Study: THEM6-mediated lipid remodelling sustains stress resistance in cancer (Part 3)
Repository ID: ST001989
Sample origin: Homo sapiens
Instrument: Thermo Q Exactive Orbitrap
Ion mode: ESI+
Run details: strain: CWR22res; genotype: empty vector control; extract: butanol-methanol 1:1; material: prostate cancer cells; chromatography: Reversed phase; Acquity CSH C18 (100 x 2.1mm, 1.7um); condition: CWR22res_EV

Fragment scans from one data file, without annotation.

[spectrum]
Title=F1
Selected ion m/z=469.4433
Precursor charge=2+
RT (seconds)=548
# M/Z|INTENSITY
71.3832|20
80.6960|21
91.2943|28
92.5850|16
148.9816|19
193.3374|23
214.0613|18
239.8116|19
282.9315|21
288.7192|19
326.2937|28
341.3512|100
409.2914|20
469.4401|47
890.2555|23

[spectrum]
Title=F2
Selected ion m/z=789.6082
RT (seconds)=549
# M/Z|INTENSITY
184.0729|100
185.0765|31
186.0774|26
187.0807|4
789.6027|11

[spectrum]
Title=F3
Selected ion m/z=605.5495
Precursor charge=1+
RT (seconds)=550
# M/Z|INTENSITY
113.1265|55
116.0106|100
525.3503|70
605.5469|98

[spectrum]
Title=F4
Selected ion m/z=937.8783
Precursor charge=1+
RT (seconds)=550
# M/Z|INTENSITY
130.0016|29
131.9710|33
197.8857|29
232.0833|36
341.3526|100
454.2834|40
651.5766|65

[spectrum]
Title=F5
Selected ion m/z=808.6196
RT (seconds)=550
# M/Z|INTENSITY
67.9197|3
86.0963|11
86.8834|4
146.9812|22
184.0729|100
195.8586|4
471.9892|4
603.5302|6
625.5146|28
627.7075|4
749.5140|19

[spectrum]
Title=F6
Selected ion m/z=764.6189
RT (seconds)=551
# M/Z|INTENSITY
126.1061|4
184.0729|100
185.0760|8
186.0780|7
298.0582|3
379.3962|4
387.2866|11
412.4602|4
764.6091|10

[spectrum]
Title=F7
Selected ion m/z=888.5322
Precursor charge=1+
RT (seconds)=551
# M/Z|INTENSITY
165.0036|12
194.0869|8
399.1888|10
605.5480|100

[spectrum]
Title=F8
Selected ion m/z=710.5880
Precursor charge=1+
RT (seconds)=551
# M/Z|INTENSITY
73.0322|53
124.9931|58
159.1188|61
264.2692|100
431.3532|79
467.0316|62

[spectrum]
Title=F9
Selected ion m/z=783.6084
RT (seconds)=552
# M/Z|INTENSITY
74.9937|5
146.9814|13
184.0728|100
185.0766|11
450.3875|6
600.5031|10
724.4944|14
738.7897|8

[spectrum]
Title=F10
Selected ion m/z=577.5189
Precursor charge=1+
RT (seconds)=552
# M/Z|INTENSITY
51.9917|81
220.7740|79
448.7601|100
538.1740|88

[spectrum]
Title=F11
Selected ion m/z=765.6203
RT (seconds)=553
# M/Z|INTENSITY
58.0569|4
159.0901|6
184.0729|100
185.0770|14
207.2168|5
228.9232|5
441.8165|6
503.1400|8
508.4743|7
530.9900|6
675.1851|9
765.6186|8

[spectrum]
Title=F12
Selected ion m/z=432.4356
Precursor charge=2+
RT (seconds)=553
# M/Z|INTENSITY
65.3086|7
91.2929|13
102.1044|9
193.2337|10
202.2446|9
237.7140|10
268.2982|16
310.2692|11
423.4285|10
432.4352|100

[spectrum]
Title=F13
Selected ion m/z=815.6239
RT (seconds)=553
# M/Z|INTENSITY
67.0262|9
115.8707|10
184.0726|100
185.0764|23
186.0787|18
224.7496|10
224.8965|10
245.9178|13
245.9433|9
279.2552|9
294.7919|10
354.6753|11
419.3806|12
569.0272|12
580.7194|12
631.3016|11

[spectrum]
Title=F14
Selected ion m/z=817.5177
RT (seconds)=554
# M/Z|INTENSITY
63.9957|6
68.9492|8
74.8866|7
283.1201|8
398.3389|8
457.5600|8
578.5201|100
632.5654|93
637.4702|9

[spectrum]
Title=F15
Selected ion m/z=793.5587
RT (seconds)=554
# M/Z|INTENSITY
100.1332|29
184.0726|48
218.1167|31
276.1664|33
478.7643|36
608.5549|61
652.5315|100

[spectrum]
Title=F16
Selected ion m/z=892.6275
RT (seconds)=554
# M/Z|INTENSITY
85.1011|21
94.9230|16
271.7768|23
525.1768|19
615.5735|89
632.5667|100

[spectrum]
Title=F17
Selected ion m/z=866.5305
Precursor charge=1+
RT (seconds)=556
# M/Z|INTENSITY
62.9318|4
67.0649|4
214.9842|5
264.0198|4
341.3043|14
343.6749|5
371.3161|5
555.5579|7
627.5331|100
681.5704|7

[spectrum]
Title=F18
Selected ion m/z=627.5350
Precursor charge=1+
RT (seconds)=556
# M/Z|INTENSITY
50.8977|53
59.9819|63
62.9469|63
77.9589|81
133.0162|72
189.1121|74
249.3023|70
382.3139|79
596.2192|100

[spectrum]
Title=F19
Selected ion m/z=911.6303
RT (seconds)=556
# M/Z|INTENSITY
78.9020|32
115.9955|31
244.0993|32
342.3053|49
632.5605|100
633.5615|69
634.5728|96

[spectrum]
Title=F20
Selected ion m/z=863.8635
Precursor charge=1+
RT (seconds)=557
# M/Z|INTENSITY
78.0944|22
137.8174|22
184.0726|63
341.3504|100
385.6676|24
391.1357|27

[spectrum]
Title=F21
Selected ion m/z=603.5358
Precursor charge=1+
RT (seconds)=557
# M/Z|INTENSITY
114.8592|67
168.0066|74
327.8896|73
408.1240|100
430.1848|82
478.0695|72
532.4938|92

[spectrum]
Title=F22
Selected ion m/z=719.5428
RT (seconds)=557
# M/Z|INTENSITY
184.0728|100
185.0763|14
578.5208|6

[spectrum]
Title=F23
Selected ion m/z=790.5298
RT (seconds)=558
# M/Z|INTENSITY
57.0701|2
71.0854|3
83.0854|3
97.1009|2
109.1004|2
111.1170|2
120.9656|4
155.0096|2
164.0078|16
184.0730|10
185.0768|4
186.0774|3
265.2530|4
267.2688|2
341.3040|5
352.2832|4
605.5488|100
627.5328|4
649.5146|23
747.4828|5
790.5232|8

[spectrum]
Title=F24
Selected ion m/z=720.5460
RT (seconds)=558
# M/Z|INTENSITY
184.0729|100
185.0763|21
186.0772|9
579.5238|3

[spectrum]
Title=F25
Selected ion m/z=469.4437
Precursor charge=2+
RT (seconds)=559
# M/Z|INTENSITY
81.0698|9
91.2931|13
94.7445|7
121.1010|7
183.5455|7
218.9439|8
224.1255|8
268.2984|36
297.1132|8
314.3280|10
326.2931|21
341.3513|100
342.3558|14
384.2894|13
416.2542|10
445.6093|9
469.4431|47
487.6801|9
568.6717|9
597.5309|9
736.5939|8
763.5705|10

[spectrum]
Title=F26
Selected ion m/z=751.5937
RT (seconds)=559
# M/Z|INTENSITY
166.8495|5
184.0727|100
185.0763|38
186.0770|24
187.0812|7
387.2869|6
751.5912|10

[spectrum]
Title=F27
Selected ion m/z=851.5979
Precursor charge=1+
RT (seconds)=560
# M/Z|INTENSITY
59.0246|19
66.8998|20
93.0499|22
178.0047|24
184.0732|74
249.9932|27
269.0048|26
426.1620|26
591.5678|100
720.4724|33

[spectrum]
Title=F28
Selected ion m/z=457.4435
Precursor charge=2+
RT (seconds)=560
# M/Z|INTENSITY
65.5608|18
77.2445|16
91.2923|27
111.5893|17
124.2727|19
159.6394|18
175.0903|20
341.3522|100
449.5130|23
457.4406|53

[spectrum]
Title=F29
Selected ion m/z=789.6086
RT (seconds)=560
# M/Z|INTENSITY
56.9007|4
184.0729|100
185.0768|37
186.0773|16
203.8642|4
215.1610|4
321.1805|4
479.6709|4
493.5851|4
741.1077|5

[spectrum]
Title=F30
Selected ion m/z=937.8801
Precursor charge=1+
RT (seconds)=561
# M/Z|INTENSITY
86.9330|27
341.3532|100
651.5850|38
655.1821|27
814.8925|27

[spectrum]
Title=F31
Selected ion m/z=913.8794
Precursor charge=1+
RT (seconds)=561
# M/Z|INTENSITY
82.9329|53
87.0977|57
341.3509|100
441.3671|64
534.1146|91
653.1978|66
781.4909|63
861.9297|67
899.8322|70

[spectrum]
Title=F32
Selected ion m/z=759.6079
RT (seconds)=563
# M/Z|INTENSITY
134.9435|5
184.0729|100
185.0761|16
333.2232|6

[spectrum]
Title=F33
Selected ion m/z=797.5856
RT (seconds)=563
# M/Z|INTENSITY
184.0728|100
185.0766|12
738.5040|2

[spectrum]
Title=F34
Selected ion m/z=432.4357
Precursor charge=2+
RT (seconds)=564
# M/Z|INTENSITY
63.2360|8
73.5844|8
91.2941|18
268.2998|9
310.2725|13
314.3279|9
332.1254|9
341.3522|14
392.7381|9
397.8434|9
432.4343|100

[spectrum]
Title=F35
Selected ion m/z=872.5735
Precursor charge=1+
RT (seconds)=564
# M/Z|INTENSITY
67.9206|7
184.0729|100
293.1313|9
396.1863|8
774.5924|14

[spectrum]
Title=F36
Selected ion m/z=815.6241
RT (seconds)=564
# M/Z|INTENSITY
118.8734|6
132.9551|5
136.8283|6
169.8975|6
184.0728|100
185.0770|30
186.0778|17
415.3180|6
436.9552|8
452.4119|7
561.0712|7

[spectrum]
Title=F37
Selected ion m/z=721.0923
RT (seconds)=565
# M/Z|INTENSITY
184.0729|100
185.0764|9

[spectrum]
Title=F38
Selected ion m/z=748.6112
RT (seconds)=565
# M/Z|INTENSITY
184.0728|100
185.0763|13
186.0771|5

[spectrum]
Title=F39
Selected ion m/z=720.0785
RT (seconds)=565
# M/Z|INTENSITY
184.0728|100

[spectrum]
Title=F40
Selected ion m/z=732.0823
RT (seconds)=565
# M/Z|INTENSITY
56.0576|2
76.0401|3
86.0963|3
168.9982|2
184.0727|100
185.0766|6
311.2568|3
535.5074|5
538.5198|3
540.6899|3
591.5309|25
606.4273|3
683.4914|10
684.4915|7
720.5814|7
721.5835|3

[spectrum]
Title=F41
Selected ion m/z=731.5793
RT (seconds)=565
# M/Z|INTENSITY
58.0750|3
73.9211|3
86.0962|8
146.9819|8
184.0729|100
215.1087|3
273.2005|3
431.1117|3
537.5175|7
621.5755|4
683.4996|20
720.3504|4
720.5883|9

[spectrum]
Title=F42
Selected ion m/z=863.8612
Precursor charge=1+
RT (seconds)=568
# M/Z|INTENSITY
109.0120|36
117.1277|30
151.0639|33
160.9622|31
317.1377|36
341.3523|100
577.5626|52
816.9894|41
863.8569|66

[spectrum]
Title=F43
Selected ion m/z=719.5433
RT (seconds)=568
# M/Z|INTENSITY
184.0728|100
185.0766|12
578.5228|12

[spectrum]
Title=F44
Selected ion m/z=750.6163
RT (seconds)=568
# M/Z|INTENSITY
184.0725|100
185.0758|34
186.0770|35
187.0813|8
526.9069|6

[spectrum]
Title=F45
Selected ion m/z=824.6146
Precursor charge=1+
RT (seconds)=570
# M/Z|INTENSITY
57.8628|8
62.8803|9
78.2891|10
89.1771|10
91.2943|14
95.6022|9
106.3499|10
117.5000|9
126.8178|9
151.4362|9
164.5929|11
169.3925|9
184.0732|100
216.4059|13
363.2949|12
458.6452|11

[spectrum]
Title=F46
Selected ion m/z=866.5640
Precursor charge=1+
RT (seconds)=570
# M/Z|INTENSITY
64.0277|18
99.8635|28
551.1129|30
652.1356|34
709.5103|70
712.5238|29
768.5817|100
786.7283|31

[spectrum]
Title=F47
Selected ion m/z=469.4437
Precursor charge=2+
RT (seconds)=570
# M/Z|INTENSITY
91.2933|32
261.5471|15
268.2983|17
269.0592|15
281.9671|14
341.3527|100
341.3914|14
383.0512|16
554.3077|18
566.7326|17

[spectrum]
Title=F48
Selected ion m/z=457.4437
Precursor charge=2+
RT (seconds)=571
# M/Z|INTENSITY
63.6610|9
67.0541|9
79.0540|10
79.1575|9
81.4453|10
91.2967|9
91.4806|8
113.2680|9
137.4792|10
268.2998|35
272.2483|14
314.2944|26
341.3512|100
342.3527|14
360.2908|18
385.9112|13
457.4428|56
573.5280|21
883.6273|12
888.2028|13

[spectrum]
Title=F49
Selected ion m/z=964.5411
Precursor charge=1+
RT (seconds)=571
# M/Z|INTENSITY
79.8992|43
113.9132|38
485.4183|39
709.5117|73
768.5793|100

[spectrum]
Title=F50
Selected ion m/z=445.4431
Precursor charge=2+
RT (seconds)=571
# M/Z|INTENSITY
65.1995|10
65.7932|12
68.9162|12
72.3361|12
73.6304|13
77.4307|13
79.8926|11
86.6983|14
91.2924|23
91.2979|16
98.7791|14
139.4900|14
145.3865|16
189.6688|14
200.2303|13
260.2709|16
274.7433|14
323.0570|15
336.2884|20
341.3508|29
445.4413|100
611.6345|17
618.6050|19
697.2005|15

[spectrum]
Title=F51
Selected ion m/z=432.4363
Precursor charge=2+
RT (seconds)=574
# M/Z|INTENSITY
62.9777|6
63.7330|6
70.0431|7
91.2922|12
91.2974|7
105.5421|7
110.3685|6
134.0540|6
268.3007|15
310.2742|18
341.3527|14
352.6776|8
379.1765|7
423.9234|14
429.4861|7
432.4352|100
550.1783|7
670.0828|8
